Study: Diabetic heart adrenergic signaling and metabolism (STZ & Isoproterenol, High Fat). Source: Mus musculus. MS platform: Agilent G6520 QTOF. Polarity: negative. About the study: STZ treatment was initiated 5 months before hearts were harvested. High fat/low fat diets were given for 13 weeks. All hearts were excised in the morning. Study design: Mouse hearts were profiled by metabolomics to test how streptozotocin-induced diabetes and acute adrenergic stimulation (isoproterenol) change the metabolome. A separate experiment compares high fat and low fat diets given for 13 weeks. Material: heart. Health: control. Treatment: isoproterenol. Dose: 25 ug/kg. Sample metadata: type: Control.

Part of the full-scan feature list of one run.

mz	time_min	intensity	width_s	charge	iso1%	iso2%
409.956	9.36	2.6e3	21	-	-	-
649.195	9.36	1.8e3	16	-	-	-
489.117	9.36	1.6e3	13	-	-	-
540.101	9.36	1.4e3	12	-	-	-
467.913	9.36	1.2e3	23	-	-	-
893.044	9.36	9.3e2	17	-	-	-
407.959	9.38	3.1e3	22	-	-	-
405.247	9.38	2.3e3	16	-	-	-
482.142	9.38	2.3e3	12	1	24	-
707.149	9.38	2.0e3	13	-	-	-
744.051	9.38	1.7e3	16	-	-	-
688.091	9.38	1.6e3	14	-	-	-
519.061	9.38	1.5e3	12	-	-	-
547.084	9.38	1.4e3	19	1	45	-
773.494	9.38	1.3e3	70	-	-	-
504.122	9.38	1.3e3	15	-	-	-
671.173	9.38	1.0e3	13	-	-	-
912.101	9.38	9.7e2	11	-	-	-
568.129	9.38	9.1e2	17	-	-	-
729.132	9.38	8.7e2	13	-	-	-
767.102	9.38	8.4e2	5	-	-	-
309.056	9.38	8.0e2	18	-	-	-
144.059	9.38	7.9e2	14	-	-	-
978.621	9.40	4.1e3	23	1	65	-
686.095	9.40	3.2e3	16	-	-	-
540.029	9.40	1.8e3	23	-	-	-
150.010	9.40	1.6e3	31	-	-	-
583.065	9.40	1.3e3	16	-	-	-
746.046	9.40	1.3e3	14	-	-	-
395.086	9.40	1.2e3	10	-	-	-
183.007	9.40	1.1e3	27	-	-	-
172.052	9.40	1.0e3	14	-	-	-
804.006	9.40	8.6e2	13	-	-	-
429.012	9.41	4.2e3	17	1	15	-
561.083	9.41	2.5e3	16	-	-	-
854.139	9.41	1.4e3	13	-	-	-
635.958	9.41	1.3e3	17	-	-	-
351.003	9.41	1.2e3	9	-	-	-
729.125	9.41	1.0e3	14	-	-	-
819.547	9.41	8.6e2	9	-	-	-
802.004	9.41	8.3e2	18	-	-	-
597.059	9.43	2.4e3	14	-	-	-
372.056	9.43	2.4e3	19	-	-	-
315.103	9.43	1.9e3	19	-	-	-
599.055	9.43	1.8e3	17	-	-	-
263.016	9.43	1.5e3	12	-	-	-
765.109	9.43	1.3e3	13	-	-	-
751.518	9.43	1.3e3	98	-	-	-
563.077	9.43	1.1e3	9	-	-	-
657.554	9.43	1.1e3	71	-	-	-
767.095	9.43	9.7e2	7	-	-	-
541.100	9.45	2.5e3	15	-	-	-
260.966	9.45	2.1e3	20	-	-	-
525.109	9.45	2.1e3	17	1	27	-
792.524	9.45	1.4e3	59	-	-	-
400.084	9.45	1.4e3	9	-	-	-
657.014	9.45	1.2e3	13	-	-	-
289.033	9.45	1.1e3	13	-	-	-
465.917	9.45	1.0e3	23	-	-	-
655.016	9.45	9.3e2	15	-	-	-
397.053	9.46	2.5e3	20	-	-	-
336.083	9.46	2.2e3	18	-	-	-
486.969	9.46	1.4e3	16	-	-	-
358.064	9.46	1.3e3	13	-	-	-
429.103	9.46	1.1e3	22	-	-	-
562.010	9.46	1.1e3	14	-	-	-
225.994	9.46	1.1e3	12	-	-	-
149.025	9.46	9.8e2	27	-	-	-
406.253	9.46	8.1e2	12	-	-	-
431.008	9.48	3.1e3	15	-	-	-
455.008	9.48	1.8e3	17	-	-	-
463.026	9.48	1.6e3	19	-	-	-
262.966	9.48	1.4e3	20	-	-	-
633.960	9.48	1.1e3	19	-	-	-
285.089	9.48	8.3e2	12	-	-	-
600.475	9.48	8.2e2	25	-	-	-
415.019	9.50	3.3e3	18	-	-	-
488.967	9.50	1.4e3	18	-	-	-
619.039	9.50	1.1e3	17	-	-	-
658.551	9.50	9.9e2	44	-	-	-
315.024	9.50	9.5e2	15	-	-	-
226.989	9.51	3.2e3	24	-	-	-
450.993	9.51	2.0e3	18	-	-	-
452.992	9.51	1.6e3	16	-	-	-
208.037	9.51	1.0e3	8	-	-	-
597.986	9.51	9.7e2	14	-	-	-
915.525	9.51	9.4e2	31	1	55	-
554.949	9.51	8.7e2	6	-	-	-
570.258	9.53	1.6e3	18	-	-	-
266.980	9.53	1.2e3	21	-	-	-
503.013	9.53	9.7e2	14	-	-	-
472.975	9.53	9.2e2	16	-	-	-
590.228	9.55	2.7e3	18	-	-	-
656.552	9.55	1.9e3	83	-	-	-
411.971	9.55	1.4e3	32	-	-	-
289.038	9.55	1.1e3	32	-	-	-
469.927	9.55	9.4e2	20	-	-	-
560.969	9.55	8.1e2	10	-	-	-
282.947	9.56	1.9e3	13	-	-	-
332.951	9.56	1.3e3	22	-	-	-
